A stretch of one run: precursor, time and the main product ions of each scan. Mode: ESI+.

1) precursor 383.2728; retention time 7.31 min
383.276:100 381.360:3 381.188:4 381.133:11 324.849:5 284.886:5 284.862:5 259.236:3 248.843:4 227.804:6 222.275:5 221.888:5 189.008:5 179.069:3 98.983:4

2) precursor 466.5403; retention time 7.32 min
466.536:100 464.259:5 464.076:3 464.011:3 421.350:9 410.174:6 358.825:4 352.181:4 342.868:3 326.807:5 297.081:6 271.267:5 268.923:4 239.147:5 214.259:4 200.104:5 197.011:6 175.074:6 115.960:4

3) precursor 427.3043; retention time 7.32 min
427.306:100 425.359:5 425.298:17 409.099:7 369.979:5 364.841:6 315.104:5 312.141:6 308.158:5 254.039:5 236.122:4 208.961:4 179.099:4 149.026:4 121.027:5

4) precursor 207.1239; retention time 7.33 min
207.122:100 166.092:12 165.116:36 165.085:12 164.019:11 148.085:48 125.092:6 125.070:5 125.050:7 124.085:6 83.046:8

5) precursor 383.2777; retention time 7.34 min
383.277:100 381.243:6 365.375:5 364.848:6 351.231:12 293.275:7 262.900:7 260.713:7 216.864:5 175.134:5 164.927:5

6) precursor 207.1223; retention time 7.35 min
207.122:100 166.097:22 165.114:30 149.090:6 148.085:31 124.085:20 84.063:6 83.058:13

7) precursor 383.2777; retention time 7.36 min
383.273:100 381.361:7 381.084:6 369.967:4 362.862:4 361.813:4 349.120:6 340.357:5 308.858:5 288.746:7 282.838:4 223.156:5 164.931:13 87.046:8

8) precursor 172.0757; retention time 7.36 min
172.072:41 131.929:5 130.060:100 125.096:7

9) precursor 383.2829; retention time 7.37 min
381.323:54 380.398:43 351.781:83 341.173:39 339.255:76 292.842:52 250.888:72 229.121:48 215.062:87 179.012:43 135.119:100 128.102:39 87.042:63

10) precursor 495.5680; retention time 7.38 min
495.570:100 493.557:8 492.552:6 491.093:6 479.374:6 416.762:9 392.785:9 384.015:12 382.693:8 376.867:8 345.681:9 332.934:7 282.902:8 279.283:14 264.855:6 213.055:6 182.942:7 178.116:6 164.928:7 145.087:12 89.060:10 87.045:10

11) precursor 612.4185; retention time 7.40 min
612.415:100 610.859:9 609.416:10 601.430:7 564.947:5 373.082:9 365.132:6 337.106:15 324.166:5 316.785:8 296.827:5 283.271:8 272.859:5 267.774:4 264.862:8 237.110:4 233.138:8 215.143:7 177.118:7 175.138:4 149.023:6 142.946:7

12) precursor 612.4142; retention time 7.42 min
612.416:100 610.568:9 610.432:15 609.403:5 603.420:6 601.927:5 601.417:6 577.399:5 516.822:5 448.731:6 372.246:5 360.757:7 358.079:5 291.216:5 286.315:6 279.699:7 244.169:16 207.101:5 175.135:13 133.087:5 117.087:9 87.077:5

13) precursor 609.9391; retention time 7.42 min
606.362:54 601.916:85 584.622:46 465.182:50 447.280:46 420.772:40 389.249:50 358.855:48 328.772:40 298.208:69 275.830:56 244.169:48 235.097:52 233.155:40 215.123:48 197.116:46 187.126:67 185.935:42 175.136:100 148.938:44 99.042:40 87.045:52

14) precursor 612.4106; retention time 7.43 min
612.416:100 601.425:4 588.129:4 563.381:4 489.077:4 480.741:3 463.314:3 431.277:5 417.189:3 382.113:6 365.137:3 337.100:3 302.217:5 262.908:3 244.152:4 186.122:4 175.128:5 157.107:3 142.945:4 133.087:3 117.088:9 99.083:4

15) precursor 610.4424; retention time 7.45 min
608.355:76 592.042:68 574.893:85 545.371:74 481.216:94 437.783:68 389.275:97 369.203:62 360.951:74 337.098:91 314.950:68 267.158:74 257.230:62 253.128:74 242.884:68 197.010:82 186.906:59 175.131:88 170.094:62 157.105:100 117.076:65 101.094:65

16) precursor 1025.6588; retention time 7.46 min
1025.663:100 1022.799:3 1022.718:4 1021.703:10 981.668:7 980.665:3 979.645:13 943.680:3 940.011:3 937.604:4 929.200:4 916.892:3 640.659:3 526.710:3 430.842:3 403.204:3 356.853:3 337.104:5 299.130:3 145.086:3 145.062:6 87.042:6

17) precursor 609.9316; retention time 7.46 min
607.320:48 602.421:100 601.915:33 563.380:40 515.112:33 508.741:40 498.348:33 485.090:73 482.707:35 476.972:35 447.694:46 354.163:38 304.944:71 271.146:42 262.196:37 238.059:38 207.122:40 186.120:56 175.134:94 117.089:40 101.096:54 99.041:77

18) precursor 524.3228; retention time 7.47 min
524.325:44 522.718:5 522.599:100 522.333:6 517.627:4 509.300:4 480.900:4 476.288:4 475.254:9 418.788:4 411.009:4 334.984:4 321.128:4 262.903:5 261.169:5 256.132:5 190.984:6 183.028:4 131.074:6 124.998:6 115.960:6 87.043:10

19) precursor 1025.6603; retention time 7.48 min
1025.662:100 1023.888:3 1022.714:7 1021.691:10 1021.225:4 1020.660:3 980.677:5 979.655:8 921.615:3 815.241:6 698.277:3 619.409:3 542.719:3 518.294:4 501.108:4 464.787:3 388.397:3 337.100:4 284.892:3 226.091:3 168.036:4 146.098:3

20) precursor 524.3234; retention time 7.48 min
524.322:34 522.599:100 522.500:3 521.917:3 521.850:5 520.674:4 519.360:3 501.304:4 432.735:5 380.826:3 366.825:4 345.237:4 337.100:3 332.227:3 283.284:4 254.902:4 229.142:10 200.119:9 81.032:12

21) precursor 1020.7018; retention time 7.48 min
1020.693:100 1012.663:16 980.614:17 979.630:18 921.611:15 909.938:10 824.484:10 702.968:16 678.645:10 678.538:16 628.451:14 400.750:15 377.257:14 366.140:11 365.138:13 337.229:14 337.105:14 306.845:13 203.123:12 90.978:13 88.050:35 87.043:80

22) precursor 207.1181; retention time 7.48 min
166.096:72 165.111:100 148.078:18 141.065:7 125.088:21 123.044:12 105.032:10 84.035:12

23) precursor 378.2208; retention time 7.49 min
378.225:100 323.032:3 312.022:4 308.862:3 300.176:14 295.854:4 288.873:5 285.105:5 269.119:6 260.915:4 257.130:3 222.133:8 197.119:3 196.113:9 194.094:3 180.078:13 156.134:4 149.062:5 132.969:4 105.068:39 85.097:4 80.931:5

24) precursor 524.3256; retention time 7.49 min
524.324:37 522.594:100 522.522:10 521.851:6 518.502:5 476.734:5 427.338:5 426.998:7 407.984:6 404.686:6 390.790:5 385.227:6 316.672:6 297.146:5 292.755:5 270.315:9 270.197:5 261.172:7 256.127:5 203.118:6 186.122:4 87.043:13

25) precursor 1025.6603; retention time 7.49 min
1025.660:100 1022.722:4 1021.707:4 1008.220:4 996.932:4 980.671:6 979.672:10 921.095:6 856.420:5 852.569:4 742.894:4 568.695:4 552.151:5 545.295:4 520.814:5 457.286:4 366.136:4 357.188:4 337.130:4 212.122:4 176.989:4 117.056:4

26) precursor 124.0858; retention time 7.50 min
124.085:100 84.038:5

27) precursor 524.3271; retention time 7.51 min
524.324:46 522.680:5 522.597:100 522.429:4 522.173:5 521.582:5 521.548:4 521.203:4 501.333:5 472.748:3 441.986:5 356.035:3 337.122:5 270.323:6 239.170:4 239.098:7 229.928:3 226.117:3 209.128:4 198.117:4 164.919:4 87.042:4

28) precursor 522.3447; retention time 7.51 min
504.304:20 500.818:27 475.288:18 463.232:22 456.049:17 427.068:19 426.310:23 374.755:20 358.009:23 300.312:37 298.337:17 292.891:22 274.843:26 270.313:18 241.953:22 227.197:25 203.114:23 184.074:19 174.951:24 164.931:22 164.889:16 87.045:100

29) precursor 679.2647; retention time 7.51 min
677.498:3 677.426:5 672.155:2 469.311:2 435.292:3 366.139:30 365.138:100 365.078:8 338.107:8 337.103:51 299.164:3 105.032:3

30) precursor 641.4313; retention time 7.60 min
641.433:100 639.674:7 639.419:5 637.913:5 630.439:5 624.644:4 615.036:4 596.932:5 340.354:4 339.116:4 337.103:8 311.286:5 307.146:4 278.871:4 264.852:6 255.153:5 244.170:5 186.127:7 117.092:15 113.132:7 99.076:4 81.029:7

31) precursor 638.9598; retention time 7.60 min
636.411:25 636.372:24 630.454:49 601.420:32 587.030:24 584.647:29 577.160:22 559.253:26 545.381:32 487.346:28 483.358:24 465.372:33 406.372:40 359.012:36 317.955:32 309.281:25 283.260:29 270.066:25 215.144:23 175.127:100 162.964:22 117.091:71

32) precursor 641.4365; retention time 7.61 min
641.436:100 639.425:9 638.954:10 631.434:6 580.724:5 517.598:9 376.751:6 325.123:6 311.290:6 302.701:7 283.286:6 252.890:6 233.178:6 220.961:6 215.143:5 196.994:5 186.123:7 177.121:7 176.138:5 117.084:7 89.057:5 82.033:6

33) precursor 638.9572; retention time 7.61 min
638.967:83 631.428:27 630.935:50 630.445:30 621.911:29 534.816:27 415.253:40 387.167:28 384.227:28 378.787:37 351.250:27 311.295:100 286.889:28 283.271:49 255.158:26 251.185:27 224.018:33 202.891:29 195.804:43 186.116:55 146.952:29 117.095:28

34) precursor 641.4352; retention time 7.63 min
641.433:100 638.420:4 630.942:5 553.859:5 538.037:5 496.350:4 389.255:4 387.244:6 338.104:4 337.108:12 311.302:3 310.237:4 302.706:4 291.217:4 286.841:5 283.262:7 249.138:5 244.165:4 215.153:7 186.123:10 175.131:11 117.094:8

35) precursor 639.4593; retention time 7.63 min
636.963:33 621.144:36 614.971:39 601.066:33 587.326:43 566.752:46 493.804:54 377.297:54 359.262:36 337.107:100 300.230:44 284.250:51 283.258:43 233.171:34 186.124:39 175.130:75 163.013:46 157.104:82 142.947:33 121.011:33 117.086:52 115.074:38

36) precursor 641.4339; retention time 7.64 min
641.438:100 639.611:6 639.480:5 639.334:6 638.958:9 638.583:8 630.932:4 601.385:5 490.779:5 337.103:7 308.308:5 302.206:5 273.183:6 261.164:4 245.167:4 244.922:6 240.875:4 215.147:5 207.865:6 186.118:6 175.132:22 117.090:17

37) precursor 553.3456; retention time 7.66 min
553.349:100 551.643:16 551.566:6 551.399:6 550.623:34 550.576:9 537.983:6 487.319:9 430.297:7 371.102:13 352.786:7 337.103:12 331.724:6 316.213:7 255.135:7 229.137:9 225.051:16 223.066:7 204.166:6 203.126:10 87.043:30 81.029:12

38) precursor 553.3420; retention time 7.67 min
553.344:100 551.624:22 551.345:6 551.225:5 550.879:6 550.626:32 550.392:5 549.474:5 548.645:5 510.010:6 417.234:5 371.102:5 337.101:5 300.069:5 258.165:6 256.269:6 245.126:6 224.058:9 203.129:6 94.127:5 87.042:24 81.029:6

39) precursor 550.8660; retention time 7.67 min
530.843:33 529.118:27 520.383:47 518.031:34 471.381:32 451.033:30 441.750:32 394.820:34 389.247:32 371.097:27 357.208:37 337.095:41 299.931:29 299.137:30 298.361:45 291.216:26 261.170:29 229.135:78 212.122:30 184.861:30 113.123:27 87.043:100

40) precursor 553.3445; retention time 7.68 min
553.345:100 551.632:31 551.096:4 550.625:57 537.436:5 530.828:4 507.729:4 494.752:6 371.099:7 346.072:4 337.105:13 316.705:5 298.345:9 269.983:6 262.900:4 229.138:4 225.026:5 200.128:7 135.053:5 87.041:21 83.085:4 81.028:7

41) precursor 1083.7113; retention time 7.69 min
1083.703:100 1079.802:11 1079.745:5 1039.523:4 1038.711:6 1026.571:5 979.661:6 765.503:6 575.340:5 554.484:7 540.542:5 511.375:9 470.657:4 347.160:5 338.109:8 329.188:5 312.051:4 201.010:5 164.931:4 145.089:4 87.043:10 87.024:5

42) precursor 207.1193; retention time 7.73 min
207.123:100 176.953:3 167.104:4 166.094:3 165.113:58 164.871:3 149.090:3 148.084:19 124.085:3 84.044:10

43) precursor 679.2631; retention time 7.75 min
677.456:3 677.396:4 601.353:2 509.256:3 439.086:2 406.325:3 366.138:15 365.136:100 338.104:7 337.102:38 206.138:3

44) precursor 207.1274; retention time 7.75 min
168.096:13 166.099:72 165.111:100 156.994:16 150.064:9 149.063:18 148.084:55 124.091:28 105.033:15 83.060:14

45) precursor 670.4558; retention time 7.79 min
670.457:100 667.964:5 661.398:3 633.330:4 631.370:3 588.155:3 572.899:3 550.763:3 543.379:5 520.906:5 480.202:4 340.711:4 337.104:10 331.227:7 302.699:4 245.169:5 186.120:7 175.136:4 170.160:4 149.017:5 133.078:4 117.090:8

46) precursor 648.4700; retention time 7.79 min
338.106:13 337.104:100 337.011:3 233.175:3 204.154:5 175.133:11 135.099:3 117.091:13

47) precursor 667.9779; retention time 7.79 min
667.982:46 665.421:26 659.467:27 656.983:25 582.359:30 553.373:25 418.791:24 409.315:24 390.849:34 356.175:29 337.104:50 311.297:35 302.205:46 284.214:24 273.178:28 233.178:68 215.147:100 200.949:24 186.126:40 140.006:27 117.090:46 101.098:27

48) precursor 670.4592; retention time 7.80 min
670.459:100 668.481:9 667.984:11 659.477:3 602.237:2 518.388:2 490.419:2 389.257:3 365.142:3 360.766:2 337.128:2 329.163:2 273.185:2 233.175:4 215.143:2 206.011:2 186.122:3 175.132:4 157.111:2 117.089:10 117.069:2 81.031:5

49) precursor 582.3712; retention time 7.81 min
582.368:100 580.400:11 579.938:7 571.869:7 559.876:10 559.367:5 531.333:7 513.404:6 411.102:7 365.148:7 345.727:5 341.309:6 242.280:9 220.255:10 204.240:6 197.057:6 123.078:6 116.993:6 115.073:5 88.047:5 87.043:30 87.020:6

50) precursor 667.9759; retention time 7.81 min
667.984:100 666.388:22 660.483:23 584.357:23 486.812:32 440.225:23 413.220:24 387.293:22 361.056:25 360.255:23 284.822:27 279.718:34 273.122:38 215.145:47 204.072:24 185.106:22 176.077:22 175.135:57 163.075:22 159.132:32 117.087:74 115.077:24

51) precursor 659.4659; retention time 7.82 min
630.448:7 466.353:7 465.344:11 430.281:9 360.257:13 331.230:13 313.195:8 302.209:13 298.273:10 270.712:9 244.172:14 233.170:14 215.145:50 200.123:8 186.124:38 175.130:38 173.114:7 135.079:8 118.097:14 117.090:100 99.073:9 81.029:18

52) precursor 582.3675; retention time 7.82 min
582.363:100 580.393:5 579.886:20 533.327:6 510.685:6 429.288:6 403.767:5 384.324:5 365.124:5 279.206:5 271.149:6 271.122:8 261.167:5 229.130:5 213.042:5 203.126:9 198.100:6 157.126:5 142.952:6 101.058:5 87.042:47 81.028:12

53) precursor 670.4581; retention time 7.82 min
670.461:100 668.484:7 667.975:16 660.478:3 594.581:4 563.066:3 505.852:3 505.333:3 337.106:5 311.291:4 311.193:3 302.213:3 273.164:3 244.162:4 233.174:3 215.147:4 197.069:3 186.121:9 175.135:3 175.106:3 163.076:3 117.088:5

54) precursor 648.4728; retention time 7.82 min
365.138:2 338.109:21 337.104:100 233.173:3 175.132:10 117.090:13

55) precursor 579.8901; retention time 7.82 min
579.882:52 578.333:15 574.727:20 570.380:15 559.850:20 559.367:30 409.113:14 388.744:14 366.133:18 327.122:15 316.200:16 256.165:17 239.230:16 229.139:33 210.118:13 203.131:25 200.129:16 164.929:14 157.099:13 131.068:16 117.091:13 87.042:100

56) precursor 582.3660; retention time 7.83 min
582.367:100 580.400:5 579.892:9 579.182:3 565.280:2 561.513:3 559.364:3 559.050:3 545.399:3 425.153:3 288.203:4 287.193:3 242.283:3 229.139:5 226.151:2 203.130:4 200.123:8 164.932:2 88.047:5 87.067:3 87.042:19 81.028:5

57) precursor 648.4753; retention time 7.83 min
494.049:2 348.241:2 339.119:2 338.111:16 337.104:100 337.040:3 291.219:3 287.690:2 233.178:9 204.153:5 175.134:17 146.108:3 117.090:10 99.077:2

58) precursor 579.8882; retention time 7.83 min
579.896:37 577.326:12 559.363:7 526.706:9 470.331:9 436.688:11 416.253:11 401.254:10 363.029:7 316.197:8 314.856:7 295.116:7 262.181:10 258.165:24 254.976:8 229.142:17 227.117:9 223.054:7 203.130:13 200.121:19 145.081:7 87.043:100

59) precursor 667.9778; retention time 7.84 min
667.972:33 665.447:32 660.964:25 659.476:31 644.919:25 563.388:37 449.289:29 447.296:25 389.274:25 366.797:24 331.146:26 328.745:26 324.322:25 312.303:29 302.207:55 283.267:31 233.174:47 229.140:24 195.146:23 176.135:27 175.129:55 117.090:100

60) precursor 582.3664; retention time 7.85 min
582.370:100 580.729:5 579.880:6 579.647:4 559.361:5 553.045:5 535.324:4 533.343:4 514.860:4 475.302:5 395.173:5 248.161:5 244.103:5 242.281:8 234.179:4 215.129:6 203.125:8 200.118:6 163.044:4 123.028:4 99.039:5 87.042:21

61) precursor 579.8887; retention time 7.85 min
579.889:47 577.167:19 560.866:17 448.791:23 411.094:18 404.979:17 360.221:17 348.829:19 345.225:19 341.190:25 268.300:15 258.178:26 233.172:30 229.139:28 206.145:24 200.121:49 183.059:17 182.122:28 171.106:17 119.094:19 113.105:19 87.042:100

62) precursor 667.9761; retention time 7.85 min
667.976:100 659.471:29 555.377:21 545.233:18 499.340:17 496.264:16 469.016:23 371.233:16 366.145:20 349.253:18 317.948:20 312.297:16 311.300:23 302.205:19 273.180:17 245.115:22 215.143:49 186.122:49 173.135:24 118.092:18 117.091:40 99.077:16

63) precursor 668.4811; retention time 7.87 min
668.482:54 665.572:22 664.836:34 662.449:26 660.461:30 599.011:26 498.751:21 466.342:31 457.269:24 413.887:25 389.251:28 351.252:26 338.099:37 337.109:31 233.168:41 224.103:23 215.149:100 180.903:24 176.138:23 164.920:22 117.089:21 81.028:20

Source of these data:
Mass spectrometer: maXis
Run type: blank
Project: Danone fermentation study
Keywords: fecal, fermentation, fermented foods
MassIVE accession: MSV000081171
